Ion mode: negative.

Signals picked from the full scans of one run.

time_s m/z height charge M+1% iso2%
256 389.121 5.7e1 - - -
256 402.082 6.3e2 - - -
257 404.081 7.8e1 - - -
257 322.087 5.3e1 - - -
257 420.030 7.5e1 - - -
257 137.007 5.6e1 - - -
260 436.067 8.6e1 - - -
262 753.210 1.7e2 1 43 12
264 475.165 8.6e1 - - -
264 402.083 3.4e2 1 18 -
268 797.306 8.2e1 - - -
268 813.307 1.2e2 - - -
271 479.054 4.5e2 - - -
271 480.057 3.1e2 1 25 15
271 575.965 1.2e2 - - -
271 509.042 8.5e1 - - -
271 477.046 2.6e3 - - -
271 478.057 6.8e2 - - -
271 446.036 6.5e2 - - -
271 447.045 4.6e2 - - -
272 449.070 5.0e2 - - -
272 450.065 4.9e2 1 18 -
272 464.063 6.9e2 1 20 20
273 510.047 4.6e1 - - -
274 431.185 4.1e2 1 28 -
274 530.097 1.7e2 1 31 -
274 485.102 5.5e1 1 33 -
276 753.204 6.6e1 1 48 -
277 577.142 1.6e3 1 29 8
277 676.057 1.0e2 - - -
277 677.067 8.0e1 - - -
279 116.927 4.5e1 - - -
280 565.179 8.8e1 - - -
282 521.194 1.7e2 1 36 -
282 329.133 1.4e2 - - -
282 359.145 7.3e1 - - -
283 717.263 4.9e1 - - -
283 620.105 4.2e1 - - -
283 781.279 7.1e1 - - -
285 454.015 5.3e1 - - -
287 717.256 5.7e1 - - -
287 533.158 7.2e1 - - -
288 594.083 6.1e2 1 27 18
288 341.116 2.1e2 - - -
288 389.121 9.5e1 - - -
289 387.158 6.5e1 - - -
293 510.179 5.8e1 - - -
293 768.030 5.6e1 - - -
293 484.988 5.6e1 - - -
294 732.046 1.6e3 1 61 22
294 438.989 3.4e2 1 27 -
294 225.060 1.4e2 - - -
294 1075.136 5.7e1 - - -
294 223.039 2.1e3 - - -
294 339.066 7.0e2 1 19 -
294 224.060 5.9e2 - - -
294 703.097 4.6e2 1 34 10
294 208.033 3.2e2 - - -
294 730.039 2.8e2 - - -
294 701.113 2.3e2 1 45 -
294 309.096 9.5e1 - - -
294 1073.127 8.2e1 - - -
294 223.415 8.0e1 - - -
294 649.164 7.5e1 1 40 -
294 163.035 6.5e1 - - -
294 166.055 5.3e1 - - -
294 718.090 4.3e1 - - -
295 677.120 1.6e3 1 34 21
295 164.041 7.3e2 - - -
295 179.067 3.1e2 1 16 -
295 427.093 3.1e2 1 24 -
295 731.044 2.6e2 - - -
295 149.021 1.4e2 1 14 -
295 222.050 1.3e2 - - -
295 517.128 1.1e2 1 35 -
295 455.994 1.0e2 - - -
295 401.118 9.9e1 1 26 -
295 728.057 7.9e1 - - -
295 147.043 6.4e1 - - -
295 1071.118 6.3e1 - - -
295 209.041 6.1e1 - - -
295 178.060 5.9e1 - - -
295 239.055 5.9e1 - - -
295 1070.120 5.1e1 - - -
295 483.987 2.3e2 - - -
295 561.117 7.5e1 1 42 20
295 748.043 4.5e1 - - -
296 395.003 6.7e1 - - -
296 455.035 5.7e1 - - -
296 116.924 4.5e1 - - -
296 711.122 4.4e1 - - -
297 492.052 1.2e3 1 22 15
299 223.048 1.2e3 - - -
299 717.064 7.7e1 - - -
299 421.989 7.3e1 - - -
299 533.159 6.2e1 - - -
299 439.983 4.3e1 - - -
299 133.010 7.1e2 - - -
299 115.000 2.8e2 - - -
299 428.102 7.2e1 - - -
299 463.926 6.7e1 - - -
299 445.101 5.7e1 - - -
299 231.928 4.3e1 - - -
299 465.928 4.2e1 - - -
301 494.069 7.8e2 1 20 14
303 357.125 1.1e2 - - -
304 357.129 1.3e2 1 29 -
305 389.122 6.0e1 1 14 -
307 416.099 4.0e2 - - -
308 469.199 1.4e2 - - -
308 678.125 5.4e1 - - -
311 450.085 7.4e1 - - -
311 450.077 6.5e1 - - -
316 416.099 8.9e1 - - -
316 500.150 6.5e1 - - -
316 501.155 6.4e1 - - -
316 562.998 4.7e1 - - -
317 464.078 1.3e3 - - -
317 463.082 1.3e3 - - -
317 480.080 2.4e2 1 19 -
317 925.179 7.4e1 - - -
317 462.061 4.1e3 - - -
317 561.003 2.0e2 - - -
317 978.095 4.6e1 - - -
318 465.087 2.4e2 1 42 7
318 533.014 4.6e1 - - -
318 478.076 1.2e3 - - -
322 837.308 4.9e1 1 42 -
326 500.146 7.2e1 1 37 -
326 591.160 5.0e2 1 33 12
339 225.108 4.5e1 - - -
342 508.091 8.3e1 1 32 -
342 492.087 5.3e1 - - -
342 543.163 5.1e1 - - -
344 492.095 4.8e1 - - -
345 591.161 2.9e2 1 32 13
345 137.006 4.6e1 - - -
346 808.294 5.1e1 1 28 -
348 807.290 7.9e1 - - -
351 464.099 1.1e2 - - -
353 116.926 6.3e1 - - -
355 430.114 4.7e1 - - -
356 519.307 4.9e1 - - -
359 137.007 4.3e1 - - -
360 477.095 1.5e3 - - -
360 478.095 1.5e3 - - -
360 575.016 2.2e2 1 30 -
360 953.206 8.0e1 - - -
360 547.022 5.1e1 - - -
360 1006.132 4.6e1 1 68 -
360 492.091 1.5e3 1 21 19
360 556.054 4.2e1 - - -
361 529.015 4.3e1 - - -
361 479.104 2.5e2 - - -
361 353.095 4.6e1 - - -
362 547.033 4.4e1 - - -
363 591.009 6.8e1 - - -
363 591.161 5.9e1 - - -
371 591.156 5.2e1 - - -
376 519.310 8.5e1 1 26 -
400 444.132 4.3e1 - - -
406 444.130 6.3e1 - - -
408 137.007 5.0e1 - - -
439 137.009 4.3e1 1 7 -
446 137.007 4.7e1 - - -
537 530.082 2.1e2 1 31 -
547 137.007 4.3e1 - - -
581 125.871 4.2e1 - - -
581 125.873 4.6e1 - - -
593 115.919 4.3e1 - - -
603 115.919 5.2e1 - - -
615 115.921 4.6e1 - - -
644 115.919 5.4e1 - - -
646 125.873 4.3e1 - - -
663 137.006 4.5e1 - - -
684 265.146 7.8e1 - - -
712 265.143 5.4e1 - - -
750 513.955 5.1e1 - - -
753 485.277 4.7e1 - - -
753 311.167 4.4e1 - - -
763 511.952 5.2e1 - - -
765 485.279 5.9e1 - - -
767 311.164 4.4e1 - - -
781 311.166 5.0e1 - - -
784 485.275 6.4e1 - - -
785 100.933 4.5e1 - - -
788 170.831 4.4e1 - - -
789 485.279 6.4e1 - - -
798 485.273 7.7e1 - - -
808 485.275 6.3e1 - - -
816 485.266 5.1e1 - - -
823 170.833 4.4e1 - - -
824 485.278 4.4e1 - - -
850 223.022 5.0e1 - - -
862 325.180 4.5e1 - - -
872 325.184 4.4e1 - - -
879 325.184 4.9e1 - - -
888 325.178 5.8e1 - - -
892 100.929 1.1e2 - - -
892 405.261 5.2e1 - - -
899 117.925 4.6e1 - - -
899 200.854 4.2e1 - - -
899 136.892 4.6e1 - - -
900 325.183 5.3e1 - - -
905 325.181 5.1e1 - - -
909 199.852 6.7e1 - - -
911 199.849 7.6e1 - - -
913 200.858 5.3e1 - - -
913 216.848 4.8e1 - - -
919 116.923 3.9e2 - - -
919 144.920 4.9e1 - - -
922 117.925 8.5e1 - - -
923 125.927 5.2e1 - - -
926 293.178 4.5e1 - - -
929 199.850 9.1e1 - - -
934 485.280 4.2e1 - - -
935 101.931 4.6e1 - - -
935 144.922 4.6e1 - - -
938 200.852 7.8e1 - - -
941 200.857 8.2e1 - - -
945 199.846 7.7e1 - - -
947 200.854 8.7e1 - - -
949 355.155 5.3e1 - - -
951 199.848 1.0e2 - - -
957 467.309 1.5e2 1 35 -
958 101.931 4.5e1 - - -
965 406.272 4.4e1 - - -
965 405.263 1.6e2 - - -
966 125.926 4.2e1 - - -
969 406.262 4.4e1 - - -
970 136.893 4.4e1 - - -
975 684.500 1.0e2 - - -
976 200.853 1.1e2 - - -
977 683.496 1.9e2 - - -
978 741.419 5.2e1 - - -
980 200.855 1.0e2 - - -
980 406.267 4.3e1 - - -
983 293.176 4.5e1 - - -
985 572.423 2.2e2 1 42 12
986 423.325 4.6e1 - - -
987 495.304 2.1e2 1 35 -
987 101.929 4.5e1 - - -
988 683.500 7.6e1 - - -
988 711.446 4.4e1 - - -
992 523.339 6.2e1 1 42 -
993 199.849 5.5e1 - - -
994 117.922 4.9e1 - - -
995 451.314 6.7e2 1 28 -
996 713.458 4.6e1 - - -
998 199.851 5.8e1 - - -
1001 199.847 6.1e1 - - -
1001 117.926 6.0e1 - - -
1007 136.890 5.6e1 - - -
1010 199.849 7.3e1 - - -
1010 697.505 4.8e1 1 36 -
1012 112.984 1.4e2 - - -
1015 437.337 3.8e2 1 29 -
1019 791.478 1.0e2 1 50 -
1019 117.923 5.5e1 - - -
1021 495.342 1.1e2 1 32 -
1022 113.925 5.3e1 - - -
1022 135.895 4.5e1 - - -
1022 101.930 5.4e1 - - -
1023 466.332 4.3e2 1 21 -
1023 136.891 1.3e2 1 13 -
1023 465.328 1.2e3 1 34 7
1023 100.930 2.7e2 - - -
1024 200.854 1.3e2 - - -
1024 218.821 7.7e1 - - -
1024 406.265 4.3e1 - - -
1024 199.849 1.1e2 - - -
1024 697.505 6.3e1 1 40 -
1025 479.311 1.5e2 - - -
1026 117.923 6.2e1 - - -
1028 113.924 4.5e1 - - -
1028 405.263 1.9e2 1 29 -
1029 481.326 3.8e2 1 41 11
1030 234.818 6.6e1 - - -
1030 101.931 5.3e1 - - -
1031 101.934 4.7e1 - - -
1032 451.350 4.4e2 1 35 -
1032 405.265 2.0e2 - - -
1033 218.823 5.0e1 - - -
1035 669.513 1.7e2 1 56 -
1036 479.344 9.4e1 - - -
1042 699.490 6.7e1 - - -
1044 481.325 7.6e1 - - -
1047 134.891 2.9e2 - - -
1047 136.890 1.3e2 - - -
1047 467.316 7.0e1 - - -
1048 406.268 5.8e1 - - -
1048 465.334 5.6e1 - - -
1050 234.818 7.6e1 - - -
1052 465.354 1.1e2 - - -
1052 199.849 9.0e1 - - -
1054 135.894 4.7e1 - - -
1055 669.486 9.9e1 1 51 -
1056 214.833 5.5e1 - - -
1056 114.935 5.4e1 - - -
1056 134.862 5.0e1 - - -
1057 123.902 7.3e1 - - -
1057 125.902 5.8e1 - - -
1057 223.798 5.0e1 - - -
1057 132.868 6.3e1 - - -
1057 465.339 5.3e1 - - -
1057 125.898 4.4e1 - - -
1058 405.263 2.8e2 1 25 13
1062 199.847 6.2e1 - - -
1062 697.474 1.8e2 1 54 23
1063 101.929 4.3e1 - - -
1065 200.856 7.0e1 - - -
1065 144.922 6.4e1 - - -
1066 117.924 6.1e1 - - -
1067 406.272 5.8e1 - - -
1067 113.925 5.3e1 - - -
1069 188.888 1.2e3 - - -
1069 192.886 7.5e2 - - -
1069 146.900 4.2e2 - - -
1069 104.908 3.2e2 - - -
1069 114.937 2.8e2 - - -
1069 148.898 2.8e2 - - -
1069 184.857 1.9e2 - - -
1069 925.435 1.1e2 - - -
1070 178.862 5.9e2 - - -
1070 182.858 4.9e2 - - -
1070 138.868 3.6e2 - - -
1070 324.759 2.0e2 - - -
1070 140.868 1.7e2 - - -
1070 157.930 1.0e2 - - -
1070 168.835 4.6e2 - - -
1070 145.928 5.9e1 - - -
1071 170.831 4.3e2 - - -
1071 172.830 3.5e2 - - -
1071 115.918 1.1e2 - - -
1071 100.930 9.6e1 - - -
1071 208.826 6.7e1 - - -
1071 117.928 4.9e1 - - -
1072 163.844 4.8e1 - - -
1072 134.892 2.4e2 1 14 -
1072 116.925 2.2e2 - - -
1072 241.792 1.5e2 - - -
1072 198.811 8.3e1 - - -
1072 161.845 7.3e1 - - -
1072 314.735 6.6e1 - - -
1073 164.833 4.5e2 - - -
1073 201.801 3.1e2 - - -
1073 158.846 1.4e2 - - -
1073 166.832 8.1e1 - - -
1073 304.706 7.6e1 - - -
1073 269.736 7.2e1 - - -
1073 190.831 4.8e1 - - -
1074 126.881 9.3e1 - - -
1074 176.835 8.6e1 - - -
1074 279.759 5.7e1 - - -
1074 143.864 5.4e1 - - -
1074 358.720 4.9e1 - - -
1074 125.872 1.6e2 - - -
1074 127.870 1.2e2 - - -
1074 141.868 6.4e1 - - -
1075 287.796 5.8e1 - - -
1076 253.833 4.8e1 - - -
1076 560.678 5.3e1 - - -
1076 654.627 4.5e1 - - -
1077 297.820 6.9e1 - - -
1077 170.869 4.2e1 - - -
1077 297.825 5.8e1 - - -
1078 136.908 5.9e1 - - -
1078 424.775 4.4e1 - - -
1079 263.864 1.2e2 - - -
1079 262.854 8.2e1 - - -
1079 180.897 7.3e1 - - -
1079 420.781 4.8e1 - - -
1079 145.930 4.4e1 - - -
1080 102.947 1.4e2 - - -
1080 174.874 5.0e1 - - -
1080 525.707 4.8e1 1 31 -
1080 352.850 7.4e1 - - -
1080 615.700 4.2e1 - - -
1081 190.924 1.5e2 - - -
1081 307.852 1.1e2 - - -
1081 218.868 6.6e1 - - -
1081 334.792 5.4e1 - - -
1081 570.702 8.3e1 - - -
1081 218.863 6.7e1 - - -
1081 453.777 6.6e1 - - -
1081 469.776 6.6e1 - - -
1082 217.859 9.6e1 - - -
1082 146.936 1.2e2 - - -
1083 173.868 8.8e1 - - -
1083 336.846 6.6e1 - - -
1083 262.853 9.1e1 - - -
1083 352.846 5.3e1 - - -
1084 190.926 1.3e2 - - -
1087 218.864 4.8e1 - - -
1087 307.853 8.3e1 - - -
1087 137.007 5.3e1 - - -
1089 352.851 4.9e1 - - -
1103 137.008 5.7e1 - - -
1123 137.006 5.6e1 - - -
